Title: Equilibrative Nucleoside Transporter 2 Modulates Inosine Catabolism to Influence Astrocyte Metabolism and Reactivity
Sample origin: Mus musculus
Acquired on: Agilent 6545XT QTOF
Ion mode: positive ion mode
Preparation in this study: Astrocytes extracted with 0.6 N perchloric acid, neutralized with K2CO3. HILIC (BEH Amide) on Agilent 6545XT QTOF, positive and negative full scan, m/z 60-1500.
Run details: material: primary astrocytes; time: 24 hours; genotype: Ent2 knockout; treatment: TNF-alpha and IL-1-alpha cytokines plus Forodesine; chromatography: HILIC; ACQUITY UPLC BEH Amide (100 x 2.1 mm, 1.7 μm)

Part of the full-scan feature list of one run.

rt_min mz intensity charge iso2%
2.50 199.016 9.7e3 1 28
2.50 157.005 5.7e3 1 31
2.50 260.006 3.0e3 - -
2.50 135.068 2.8e3 - -
2.50 181.005 1.6e3 - -
2.51 215.223 1.2e4 1 -
2.51 89.108 4.2e3 - -
2.51 342.123 3.5e3 1 -
2.51 98.096 3.2e3 - -
2.51 76.997 2.4e3 - -
2.51 127.123 2.2e3 - -
2.52 129.139 8.8e3 - -
2.52 203.223 4.9e3 - -
2.52 158.118 4.0e3 - -
2.52 141.138 2.4e3 - -
2.53 93.012 8.4e5 1 3
2.53 75.001 7.1e4 - -
2.53 75.986 6.6e4 1 4
2.53 158.165 7.6e3 - -
2.53 92.028 7.3e3 - -
2.53 86.060 2.5e3 - -
2.54 171.077 3.5e3 - -
2.54 85.028 2.6e3 - -
2.54 198.087 1.7e3 - -
2.55 218.139 2.1e4 1 -
2.55 330.059 1.7e4 1 -
2.55 374.023 2.5e3 - -
2.55 300.100 2.0e3 - -
2.56 336.069 7.3e4 1 4
2.56 428.072 9.4e3 1 12
2.56 203.049 7.0e3 - -
2.56 358.049 5.9e3 1 8
2.56 221.059 5.0e3 1 -
2.56 305.025 3.1e3 1 8
2.56 116.016 2.4e3 - -
2.56 394.120 1.7e3 - -
2.56 59.060 1.6e3 - -
2.58 139.051 5.5e3 1 -
2.58 331.109 2.5e3 - -
2.59 239.106 6.1e4 1 2
2.59 141.065 6.2e3 1 -
2.59 261.088 5.1e3 1 -
2.59 75.055 2.4e3 - -
2.59 277.062 1.9e3 - -
2.65 186.087 9.3e3 - -
2.65 144.102 3.4e3 1 -
2.65 342.195 1.5e3 - -
2.66 89.042 2.9e3 - -
2.67 118.087 9.6e5 1 -
2.67 204.116 2.6e4 1 3
2.67 187.090 8.4e3 1 -
2.67 156.048 6.5e3 - -
2.67 173.074 5.9e3 1 -
2.67 170.129 4.2e3 1 -
2.68 114.103 1.9e4 1 -
2.68 97.076 2.4e3 - -
2.69 120.091 2.5e3 - -
2.71 90.091 1.0e4 1 -
2.72 273.174 7.7e3 1 -
2.73 200.094 2.5e3 - -
2.73 523.046 2.4e3 1 17
2.73 398.032 1.6e3 - -
2.75 773.074 2.2e3 1 29
2.75 103.086 1.7e3 - -
2.76 130.050 5.0e3 - -
2.76 136.075 3.9e3 1 -
2.76 251.036 2.9e3 - -
2.76 84.045 2.5e3 - -
2.76 211.069 2.3e3 - -
2.76 129.102 2.2e3 - -
2.76 182.081 2.1e3 - -
2.77 111.091 4.1e3 1 -
2.77 74.096 3.6e3 - -
2.78 92.028 6.7e3 - -
2.78 165.054 2.4e3 1 -
2.78 276.138 2.7e3 1 -
2.79 138.055 5.7e3 - -
2.79 224.128 4.2e3 - -
2.80 72.081 7.5e3 - -
2.80 262.164 7.2e3 1 -
2.80 155.117 3.8e3 - -
2.80 99.092 3.7e3 - -
2.80 172.145 1.6e3 - -
2.82 146.165 1.0e4 1 -
2.82 215.223 9.9e3 1 -
2.82 129.139 8.4e3 1 -
2.82 169.985 5.0e3 - -
2.82 229.155 4.2e3 1 -
2.82 112.112 3.5e3 - -
2.82 241.154 2.9e3 - -
2.83 204.123 6.7e3 - -
2.83 203.223 3.8e3 1 -
2.83 170.129 3.6e3 - -
2.87 104.108 7.4e6 1 -
2.87 60.081 7.0e3 - -
2.87 88.076 4.3e3 - -
2.90 148.114 1.5e4 - -
2.90 185.960 1.6e3 - -
2.92 147.118 2.9e3 - -
2.93 136.075 2.1e3 - -
2.95 204.123 1.2e4 1 -
2.95 85.028 2.5e3 - -
2.96 72.081 1.3e4 1 -
2.97 118.086 6.1e3 - -
2.97 141.066 1.8e3 - -
2.99 85.085 1.6e3 - -
3.01 239.106 2.0e4 1 3
3.01 261.088 6.5e3 1 -
3.01 277.062 3.4e3 1 13
3.02 148.004 7.1e3 1 5
3.02 523.047 3.7e3 - -
3.03 773.076 6.4e3 1 20
3.04 126.022 1.4e5 1 2
3.04 108.012 4.3e3 - -
3.04 398.031 2.0e3 - -
3.05 251.037 1.1e4 1 9
3.05 501.065 4.2e3 1 17
3.05 626.079 2.3e3 - -
3.07 114.092 3.0e3 - -
3.08 200.176 7.1e3 1 -
3.08 157.134 5.4e3 1 -
3.08 186.088 3.3e3 1 -
3.09 143.117 1.9e3 - -
3.10 169.985 5.0e3 - -
3.11 138.091 2.2e3 - -
3.12 137.071 6.6e4 1 1
3.12 94.065 2.7e3 - -
3.13 70.066 4.7e3 - -
3.14 82.998 1.8e3 - -
3.15 116.071 9.7e4 1 -
3.15 111.091 3.1e3 - -
3.15 158.092 2.1e3 - -
3.16 172.145 6.8e3 1 -
3.16 98.975 5.8e3 - -
3.17 227.223 8.1e3 1 -
3.17 155.118 5.6e3 1 -
3.17 99.081 1.9e3 - -
3.17 84.045 3.8e3 - -
3.17 97.076 1.6e3 - -
3.18 130.050 8.6e3 1 -
3.19 211.069 2.0e3 - -
3.20 176.092 7.4e3 1 -
3.20 194.102 2.5e3 1 -
3.20 115.123 2.2e3 - -
3.21 98.097 5.4e3 1 -
3.22 290.128 8.6e3 1 4
3.22 128.953 2.5e3 - -
3.22 86.060 1.7e3 - -
3.22 267.108 1.6e3 - -
3.23 158.165 1.3e4 1 -
3.23 127.123 4.4e3 - -
3.23 81.045 2.1e3 - -
3.23 144.927 1.9e3 - -
3.24 89.108 7.1e3 - -
3.24 257.197 5.6e3 1 -
3.24 141.138 4.4e3 - -
3.24 246.108 1.7e3 - -
3.25 146.165 4.3e4 1 -
3.25 84.081 3.7e4 - -
3.25 215.223 3.7e4 1 -
3.25 129.139 3.5e4 1 -
3.25 112.112 1.4e4 1 -
3.25 224.128 5.1e3 - -
3.26 203.223 1.5e4 1 -
3.26 160.901 4.2e3 - -
3.27 314.787 4.7e3 - -
3.27 370.753 2.7e3 - -
3.27 452.698 2.3e3 - -
3.29 176.876 1.3e5 1 15
3.29 96.928 2.4e3 - -
3.29 412.764 2.2e3 - -
3.29 330.818 2.0e3 - -
3.30 94.930 1.8e4 - -
3.30 526.771 2.1e3 - -
3.30 608.717 1.6e3 - -
3.31 372.829 5.5e3 - -
3.31 470.805 3.4e3 - -
3.31 290.883 3.2e3 - -
3.31 486.837 1.7e3 - -
3.31 806.665 1.6e3 1 -
3.32 666.759 7.5e3 1 51
3.32 568.783 6.1e3 1 45
3.32 192.907 1.7e3 - -
3.32 374.827 1.7e3 - -
3.32 764.736 5.3e3 1 73
3.33 862.712 3.1e3 1 80
3.34 136.940 1.3e5 1 9
3.34 960.689 3.3e3 1 101
3.34 1060.662 2.0e3 1 39
3.34 1158.640 1.6e3 1 45
3.35 332.895 1.2e5 1 19
3.35 234.918 9.4e4 1 13
3.35 724.801 8.4e3 - -
3.35 1058.665 1.7e3 1 -
3.36 628.823 2.1e4 1 12
3.37 726.799 4.1e3 1 22
3.37 528.848 4.7e4 1 31
3.37 430.871 9.9e3 1 29
3.37 824.776 3.7e3 - -
3.39 626.825 5.3e4 1 -
